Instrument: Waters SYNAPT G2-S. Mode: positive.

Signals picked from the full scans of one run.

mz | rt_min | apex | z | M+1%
412.158 | 4.22 | 2.0e3 | - | -
182.058 | 4.22 | 1.9e3 | - | -
409.144 | 4.22 | 1.8e3 | - | -
372.164 | 4.22 | 1.1e3 | - | -
523.254 | 4.22 | 8.5e2 | - | -
281.100 | 4.22 | 8.2e2 | - | -
414.269 | 4.22 | 8.0e2 | - | -
195.101 | 4.22 | 6.1e2 | - | -
319.152 | 4.22 | 5.6e2 | - | -
239.089 | 4.22 | 4.0e2 | - | -
469.168 | 4.22 | 3.9e2 | - | -
133.065 | 4.30 | 3.0e3 | - | -
365.121 | 4.30 | 1.6e3 | - | -
363.217 | 4.30 | 1.5e3 | - | -
303.086 | 4.30 | 1.2e3 | - | -
158.962 | 4.30 | 8.6e2 | - | -
156.043 | 4.30 | 6.1e2 | - | -
279.157 | 4.30 | 3.9e2 | - | -
274.090 | 4.36 | 7.4e2 | - | -
229.084 | 4.36 | 6.4e2 | - | -
358.149 | 4.36 | 4.5e2 | - | -
221.078 | 4.42 | 3.0e3 | - | -
413.141 | 4.42 | 2.2e3 | - | -
215.127 | 4.42 | 1.8e3 | - | -
209.930 | 4.42 | 4.9e2 | - | -
282.222 | 4.42 | 4.7e2 | - | -
159.117 | 4.50 | 3.7e3 | - | -
199.021 | 4.50 | 3.5e3 | - | -
205.122 | 4.50 | 3.3e3 | - | -
133.102 | 4.50 | 3.3e3 | - | -
269.121 | 4.50 | 3.1e3 | - | -
119.086 | 4.50 | 3.1e3 | - | -
128.062 | 4.50 | 2.9e3 | - | -
187.112 | 4.50 | 2.9e3 | - | -
132.081 | 4.50 | 2.8e3 | - | -
131.086 | 4.50 | 2.5e3 | - | -
189.127 | 4.50 | 2.5e3 | - | -
183.117 | 4.50 | 2.4e3 | - | -
211.112 | 4.50 | 2.4e3 | - | -
159.081 | 4.50 | 2.0e3 | - | -
